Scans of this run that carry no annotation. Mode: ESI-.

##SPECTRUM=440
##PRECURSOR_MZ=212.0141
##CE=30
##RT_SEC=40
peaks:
- 148.1114 <100>
- 146.0957 <46>
- 92.0489 <37>
- 140.9996 <32>
- 156.0105 <24>
- 136.0418 <24>
- 134.0264 <5>
END

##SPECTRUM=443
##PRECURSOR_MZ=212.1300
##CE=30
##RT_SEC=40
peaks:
- 148.1113 <100>
- 146.0957 <48>
- 140.9997 <38>
- 92.0488 <33>
- 156.0106 <23>
- 136.0419 <22>
END

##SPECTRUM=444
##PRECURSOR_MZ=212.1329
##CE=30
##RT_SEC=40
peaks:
- 148.1113 <100>
- 146.0957 <51>
- 92.0488 <30>
- 140.9997 <30>
- 136.0417 <22>
- 156.0107 <19>
- 212.1361 <7>
- 134.0264 <5>
END

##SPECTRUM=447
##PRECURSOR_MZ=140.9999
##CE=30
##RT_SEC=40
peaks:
- 78.6704 <100>
- 86.2304 <96>
- 91.7425 <84>
END

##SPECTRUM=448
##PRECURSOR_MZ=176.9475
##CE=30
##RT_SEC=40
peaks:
- 156.9412 <100>
- 176.9474 <19>
- 158.9372 <9>
- 94.9789 <4>
END

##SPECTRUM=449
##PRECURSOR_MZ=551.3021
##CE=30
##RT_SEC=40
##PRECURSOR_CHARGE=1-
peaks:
- 551.3013 <100>
- 197.1455 <2>
- 137.8212 <1>
END

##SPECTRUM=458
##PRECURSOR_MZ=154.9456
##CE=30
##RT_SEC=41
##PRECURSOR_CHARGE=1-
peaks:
- 154.9456 <100>
- 72.9914 <1>
- 85.0064 <1>
- 125.1010 <1>
END

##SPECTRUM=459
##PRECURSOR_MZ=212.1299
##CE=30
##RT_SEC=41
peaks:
- 148.1113 <100>
- 146.0956 <54>
- 92.0488 <35>
- 140.9996 <32>
- 136.0420 <23>
- 156.0106 <22>
- 134.0264 <5>
END

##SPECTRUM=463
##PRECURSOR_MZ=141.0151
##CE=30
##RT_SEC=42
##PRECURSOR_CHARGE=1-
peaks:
- 126.2326 <100>
- 93.3783 <95>
END

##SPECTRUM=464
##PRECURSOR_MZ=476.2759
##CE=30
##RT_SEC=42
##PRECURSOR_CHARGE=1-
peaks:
- 476.2758 <100>
- 78.9573 <47>
- 171.0046 <29>
- 152.9941 <25>
- 402.2396 <6>
- 96.9679 <3>
END

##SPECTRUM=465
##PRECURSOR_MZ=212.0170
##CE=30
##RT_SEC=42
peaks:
- 148.1114 <100>
- 146.0957 <48>
- 140.9996 <33>
- 92.0489 <30>
- 156.0109 <22>
- 136.0419 <21>
END

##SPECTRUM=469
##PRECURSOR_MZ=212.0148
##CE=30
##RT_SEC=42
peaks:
- 148.1113 <100>
- 146.0958 <51>
- 140.9998 <34>
- 92.0488 <33>
- 156.0108 <24>
- 136.0419 <24>
- 134.0260 <5>
END

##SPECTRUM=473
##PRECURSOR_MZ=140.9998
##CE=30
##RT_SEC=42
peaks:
- 96.5005 <100>
- 81.0964 <99>
- 77.0527 <94>
- 116.6122 <86>
END

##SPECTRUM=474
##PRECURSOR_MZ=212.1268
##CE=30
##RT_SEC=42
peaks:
- 148.1113 <100>
- 146.0956 <50>
- 140.9996 <37>
- 92.0489 <33>
- 136.0417 <27>
- 156.0108 <21>
- 134.0260 <6>
END

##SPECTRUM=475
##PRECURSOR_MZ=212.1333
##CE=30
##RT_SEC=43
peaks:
- 148.1113 <100>
- 146.0957 <47>
- 92.0488 <33>
- 140.9996 <31>
- 136.0421 <24>
- 156.0105 <23>
- 134.0264 <6>
END

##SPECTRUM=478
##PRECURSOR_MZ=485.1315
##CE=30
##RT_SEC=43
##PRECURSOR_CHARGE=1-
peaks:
- 311.1671 <100>
- 196.8354 <18>
END

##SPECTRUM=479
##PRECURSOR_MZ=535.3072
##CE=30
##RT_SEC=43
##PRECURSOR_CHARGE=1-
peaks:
- 535.3073 <100>
- 96.9584 <6>
- 133.8233 <1>
- 133.8334 <1>
- 311.1676 <1>
- 119.8835 <1>
- 313.1556 <1>
END

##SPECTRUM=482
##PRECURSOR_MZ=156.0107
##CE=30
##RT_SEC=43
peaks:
- 156.0107 <100>
- 92.0488 <45>
- 79.9793 <4>
- 78.9716 <4>
END

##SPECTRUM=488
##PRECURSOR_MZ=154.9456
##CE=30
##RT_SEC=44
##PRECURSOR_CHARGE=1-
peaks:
- 154.9455 <100>
- 72.9913 <1>
END

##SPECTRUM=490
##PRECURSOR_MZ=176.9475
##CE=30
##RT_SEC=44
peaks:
- 156.9413 <100>
- 176.9474 <16>
- 158.9366 <8>
- 94.9789 <6>
END

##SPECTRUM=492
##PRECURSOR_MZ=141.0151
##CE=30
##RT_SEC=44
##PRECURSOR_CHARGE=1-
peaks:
- 119.9547 <100>
- 110.9164 <95>
- 136.8684 <95>
- 81.9066 <94>
- 112.0076 <88>
- 127.1126 <88>
- 70.0620 <86>
- 82.9574 <84>
- 129.0423 <83>
END

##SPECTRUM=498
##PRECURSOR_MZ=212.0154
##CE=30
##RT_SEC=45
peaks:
- 148.1114 <100>
- 146.0957 <48>
- 140.9996 <34>
- 92.0488 <29>
- 156.0105 <21>
- 136.0418 <20>
- 134.0263 <6>
END

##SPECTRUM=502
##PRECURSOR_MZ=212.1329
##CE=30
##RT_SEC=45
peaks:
- 148.1114 <100>
- 146.0957 <47>
- 140.9998 <34>
- 92.0488 <31>
- 136.0419 <24>
- 156.0107 <20>
- 196.9001 <9>
- 212.1369 <7>
- 134.0262 <6>
END

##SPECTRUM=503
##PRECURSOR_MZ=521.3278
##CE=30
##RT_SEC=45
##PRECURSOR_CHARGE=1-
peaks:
- 521.3281 <100>
- 96.9584 <3>
- 199.1968 <1>
- 434.2371 <1>
- 152.9943 <1>
END

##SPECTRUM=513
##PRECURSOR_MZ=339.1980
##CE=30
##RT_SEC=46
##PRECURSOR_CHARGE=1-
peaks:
- 339.1981 <100>
- 256.9001 <9>
- 183.0111 <5>
- 174.9913 <2>
- 189.9559 <1>
- 287.7406 <1>
- 207.0431 <1>
- 109.1217 <1>
END

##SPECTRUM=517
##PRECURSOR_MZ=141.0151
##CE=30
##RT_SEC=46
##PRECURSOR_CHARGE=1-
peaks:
- 141.0180 <100>
- 95.8814 <74>
- 81.9447 <70>
- 85.0384 <69>
- 102.8590 <67>
- 103.1037 <62>
- 106.0156 <62>
- 107.0843 <62>
- 125.1054 <62>
END

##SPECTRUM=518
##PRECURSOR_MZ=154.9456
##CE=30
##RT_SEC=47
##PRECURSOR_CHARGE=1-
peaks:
- 154.9456 <100>
- 72.9917 <1>
END

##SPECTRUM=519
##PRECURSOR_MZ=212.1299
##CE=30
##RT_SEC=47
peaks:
- 148.1113 <100>
- 146.0957 <50>
- 92.0487 <32>
- 140.9996 <32>
- 136.0419 <27>
- 156.0106 <22>
- 212.1330 <7>
- 134.0263 <6>
END

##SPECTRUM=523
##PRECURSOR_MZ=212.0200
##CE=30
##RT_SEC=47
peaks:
- 148.1114 <100>
- 146.0957 <45>
- 140.9998 <34>
- 92.0488 <28>
- 156.0105 <23>
- 136.0418 <21>
- 93.0328 <5>
END

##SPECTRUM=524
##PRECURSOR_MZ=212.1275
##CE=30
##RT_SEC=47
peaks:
- 148.1113 <100>
- 146.0957 <50>
- 140.9996 <34>
- 92.0488 <31>
- 156.0104 <25>
- 136.0419 <22>
END

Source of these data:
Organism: Homo sapiens
Instrument: Thermo Q Exactive Plus Orbitrap
Preparation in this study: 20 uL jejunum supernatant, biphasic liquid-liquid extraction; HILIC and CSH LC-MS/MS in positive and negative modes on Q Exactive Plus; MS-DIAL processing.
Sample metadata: material: jejunum lumen supernatant; method: CSH, negative mode; time: time point 10; factor: Time point 10
Project: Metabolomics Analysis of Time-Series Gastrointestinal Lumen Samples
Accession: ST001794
